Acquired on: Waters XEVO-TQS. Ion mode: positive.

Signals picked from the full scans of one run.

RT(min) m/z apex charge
5.66 712.486 3.4e7 -
5.69 409.141 3.2e7 -
5.71 515.786 3.5e7 -
5.71 409.205 3.3e7 -
5.71 409.013 3.2e7 -
5.71 409.269 2.9e7 -
5.73 737.385 3.1e7 -
5.73 408.949 3.0e7 -
5.77 832.946 3.3e7 -
5.79 750.442 3.1e7 -
5.83 751.466 3.1e7 -
5.85 832.882 2.9e7 -
5.86 359.594 3.9e7 -
5.88 751.402 3.3e7 -
5.88 736.488 3.2e7 -
5.88 751.530 2.9e7 -
5.98 686.371 3.4e7 -
6.07 536.013 3.2e7 -
6.09 714.278 3.5e7 -
6.11 408.885 2.9e7 -
6.13 686.435 3.0e7 -
6.15 832.946 2.8e7 -
6.17 409.333 3.0e7 -
6.19 730.152 3.7e7 -
6.21 408.949 3.0e7 -
6.25 832.562 2.9e7 -
6.26 485.764 3.3e7 -
6.26 757.419 3.0e7 -
6.28 831.602 3.1e7 -
6.30 409.013 3.2e7 -
6.32 409.269 3.3e7 -
6.34 686.371 3.5e7 -
6.40 359.594 5.1e7 -
6.40 750.442 3.1e7 -
6.40 832.882 2.8e7 -
6.45 737.385 3.2e7 -
6.45 832.434 3.0e7 -
6.47 536.013 2.9e7 -
6.49 612.313 3.0e7 -
6.49 832.818 2.9e7 -
6.51 485.764 3.6e7 -
6.53 487.621 3.2e7 -
6.57 327.330 3.2e7 -
6.57 409.013 3.1e7 -
6.59 734.184 3.7e7 -
6.64 535.885 3.0e7 -
6.66 757.419 3.4e7 -
6.66 832.946 3.0e7 -
6.68 751.466 3.4e7 -
6.76 409.205 3.2e7 -
6.76 409.141 3.1e7 -
6.82 832.754 3.0e7 -
6.82 832.242 3.0e7 -
6.84 831.538 3.0e7 -
6.87 832.178 3.5e7 -
6.87 535.949 3.0e7 -
6.87 737.321 2.9e7 -
6.91 750.442 3.2e7 -
6.93 757.419 3.3e7 -
7.01 734.184 3.5e7 -
7.04 833.010 2.9e7 -
7.06 515.786 3.3e7 -
7.06 832.754 3.0e7 -
7.06 832.690 3.0e7 -
7.12 737.321 3.3e7 -
7.18 832.434 3.2e7 -
7.18 831.666 3.1e7 -
7.22 305.628 3.0e7 -
7.25 751.530 3.2e7 -
7.33 409.269 3.4e7 -
7.33 712.486 3.2e7 -
7.33 409.077 3.2e7 -
7.33 409.141 3.2e7 -
7.33 408.885 2.9e7 -
7.37 327.330 3.3e7 -
7.43 487.621 3.3e7 -
7.44 485.764 3.4e7 -
7.46 737.385 3.1e7 -
7.52 750.442 3.4e7 -
7.54 409.013 3.1e7 -
7.60 831.666 3.3e7 -
7.60 832.882 3.0e7 -
7.60 832.562 3.0e7 -
7.63 737.321 3.6e7 -
7.63 832.434 2.9e7 -
7.67 515.786 3.4e7 -
7.67 832.690 2.8e7 -
7.69 712.486 3.2e7 -
7.71 730.152 3.8e7 -
7.73 327.330 3.2e7 -
7.77 409.141 3.1e7 -
7.79 736.488 3.2e7 -
7.79 831.602 3.2e7 -
7.82 359.594 4.5e7 -
7.84 409.013 3.3e7 -
7.88 832.178 3.1e7 -
7.90 734.184 3.6e7 -
7.94 305.628 3.4e7 -
7.96 485.764 3.4e7 -
8.00 714.278 3.2e7 -
8.01 408.949 3.1e7 -
8.05 409.141 3.1e7 -
8.13 757.419 3.5e7 -
8.15 409.205 3.2e7 -
8.19 751.466 3.6e7 -
8.19 760.235 3.4e7 -
8.19 712.486 3.0e7 -
8.21 737.321 3.5e7 -
8.21 459.711 3.5e7 -
8.24 487.621 3.3e7 -
8.24 694.564 3.1e7 -
8.24 736.488 3.1e7 -
8.26 612.313 3.1e7 -
8.28 327.330 3.2e7 -
8.34 359.594 4.4e7 -
8.43 485.764 3.9e7 -
8.45 832.114 3.5e7 -
8.45 409.141 3.2e7 -
8.51 409.077 3.3e7 -
8.51 408.949 3.1e7 -
8.61 686.371 3.2e7 -
8.61 832.690 3.2e7 -
8.66 730.152 4.2e7 -
8.72 409.013 3.2e7 -
8.74 326.433 2.9e7 -
8.76 832.946 3.1e7 -
8.78 327.330 3.6e7 -
8.83 760.171 3.3e7 -
8.85 305.628 3.1e7 -
8.89 359.594 3.8e7 -
8.89 409.013 3.3e7 -
8.91 409.141 3.3e7 -
8.91 832.178 3.3e7 -
8.91 409.269 3.2e7 -
8.91 409.077 3.2e7 -
8.91 737.385 3.0e7 -
8.91 712.486 3.0e7 -
8.97 409.205 2.9e7 -
9.00 515.786 3.5e7 -
9.00 327.330 3.5e7 -
9.04 750.442 3.3e7 -
9.04 757.419 3.2e7 -
9.08 487.621 3.1e7 -
9.08 737.449 3.0e7 -
9.10 409.013 3.2e7 -
9.12 832.690 3.0e7 -
9.20 751.466 3.7e7 -
9.20 831.602 3.2e7 -
9.31 305.628 3.2e7 -
9.31 409.141 3.1e7 -
9.35 408.949 3.3e7 -
9.35 409.205 3.1e7 -
9.37 485.764 3.5e7 -
9.37 409.013 3.0e7 -
9.39 408.885 3.1e7 -
9.44 832.498 3.1e7 -
9.44 832.562 3.0e7 -
9.48 832.754 3.1e7 -
9.50 832.114 3.2e7 -
9.60 459.711 3.3e7 -
9.60 737.385 3.0e7 -
9.61 326.433 2.9e7 -
9.65 327.330 3.1e7 -
9.67 409.205 3.4e7 -
9.75 459.711 3.3e7 -
9.75 760.235 3.1e7 -
9.77 831.602 3.0e7 -
9.88 535.821 3.1e7 -
